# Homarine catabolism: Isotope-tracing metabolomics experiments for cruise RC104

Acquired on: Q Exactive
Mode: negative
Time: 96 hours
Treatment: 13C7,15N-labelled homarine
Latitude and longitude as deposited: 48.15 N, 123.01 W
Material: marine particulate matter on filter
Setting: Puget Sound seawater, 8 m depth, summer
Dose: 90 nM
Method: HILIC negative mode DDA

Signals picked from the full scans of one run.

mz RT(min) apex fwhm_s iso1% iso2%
61.0004 0.06 1.1e5 11 - -
61.1149 0.06 7.0e4 4 - -
85.9982 0.08 9.3e4 30 - -
63.9912 0.10 3.4e4 19 - -
188.8967 0.15 8.2e4 35 - -
376.1527 0.17 1.3e4 6 - -
190.8936 0.19 5.8e4 36 - -
61.0160 0.19 3.0e4 16 - -
61.0142 0.19 1.5e4 6 - -
61.1150 0.21 1.1e5 12 - -
211.2788 0.21 6.2e4 13 - -
212.8742 0.21 5.8e4 13 - -
212.0172 0.21 4.3e4 25 - -
134.0586 0.25 1.6e4 35 - -
118.0398 0.27 8.7e4 16 - -
142.0399 0.27 1.7e4 7 - -
122.0711 0.30 1.4e4 26 - -
61.0167 0.32 5.6e4 11 - -
212.0259 0.32 1.8e4 31 - -
135.0381 0.32 1.4e4 16 - -
84.0441 0.41 2.5e4 9 - -
211.9116 0.43 2.5e4 44 - -
61.0166 0.45 5.5e4 9 - -
61.0360 0.45 4.0e4 29 - -
228.9103 0.47 1.7e4 40 - -
160.9533 0.49 1.5e4 9 - -
147.0188 0.49 1.4e4 10 - -
212.0252 0.51 1.4e4 27 - -
133.9435 0.53 1.5e4 10 - -
138.9403 0.58 2.3e4 60 - -
96.9611 0.58 1.4e4 16 - -
212.1316 0.60 3.9e4 32 - -
61.1150 0.62 9.8e4 18 - -
211.2790 0.62 5.3e4 19 - -
211.0664 0.62 1.4e4 12 - -
244.9053 0.64 3.0e4 28 - -
182.9304 0.64 1.7e4 22 - -
265.1571 0.64 1.4e4 10 - -
273.9167 0.66 1.7e4 29 - -
61.0167 0.70 6.7e4 9 - -
61.9980 0.70 3.1e4 22 - -
272.0183 0.70 1.6e4 62 - -
131.0351 0.72 9.5e4 10 - -
203.0930 0.72 2.1e4 14 - -
183.0668 0.72 1.9e4 6 - -
90.0084 0.75 2.7e4 12 - -
184.0620 0.75 1.9e4 11 - -
118.0398 0.77 8.4e4 19 - -
119.0602 0.77 3.0e4 14 - -
89.0132 0.77 2.8e4 8 - -
174.0775 0.77 2.1e4 10 - -
146.0541 0.77 1.6e4 32 - -
157.0107 0.77 1.3e4 44 - -
302.0251 0.79 2.3e4 17 - -
121.0281 0.81 1.5e4 5 - -
162.9590 0.83 9.6e4 77 - -
141.0002 0.83 6.7e4 13 - -
166.9564 0.83 4.9e4 82 - -
188.8967 0.83 4.2e4 13 - -
117.0544 0.83 1.5e4 27 - -
228.9313 0.85 8.2e4 66 - -
310.8773 0.85 1.9e4 61 - -
125.8990 0.85 1.3e4 8 - -
188.9385 0.88 9.6e4 80 - -
204.9124 0.90 4.0e4 77 - -
121.0281 0.92 2.1e4 8 - -
80.0104 0.94 7.6e4 188 - -
400.8673 0.94 1.6e4 55 - -
294.9032 0.96 4.0e4 61 - -
265.1570 0.96 1.6e4 13 - -
312.0108 0.96 1.4e4 13 - -
474.2851 0.99 1.5e4 35 - -
61.0003 1.01 8.5e4 12 - -
158.9336 1.01 1.6e4 34 - -
89.0131 1.03 1.9e4 16 - -
416.8413 1.03 1.5e4 27 - -
144.9743 1.06 5.6e4 100 - -
61.9980 1.08 2.5e4 31 - -
122.0711 1.08 1.5e4 18 - -
337.3303 1.08 1.5e4 23 - -
107.0431 1.10 1.1e5 13 - -
107.0367 1.10 2.2e4 13 - -
184.0620 1.10 1.8e4 20 - -
61.0007 1.12 1.1e5 9 - -
159.0665 1.12 8.6e4 14 - -
110.0347 1.12 8.1e4 8 - -
68.0128 1.12 7.7e4 6 - -
138.0661 1.12 5.2e4 13 - -
186.0775 1.12 4.8e4 16 - -
134.0712 1.12 4.6e4 17 - -
93.0081 1.12 4.2e4 13 - -
90.0084 1.12 3.5e4 18 - -
173.0824 1.12 3.4e4 12 - -
161.0822 1.12 2.9e4 18 - -
302.0245 1.12 2.8e4 31 - -
190.0725 1.12 2.7e4 10 - -
104.0241 1.12 2.7e4 12 - -
174.0775 1.12 2.3e4 9 - -
84.0441 1.12 2.0e4 5 - -
158.0714 1.12 1.6e4 22 - -
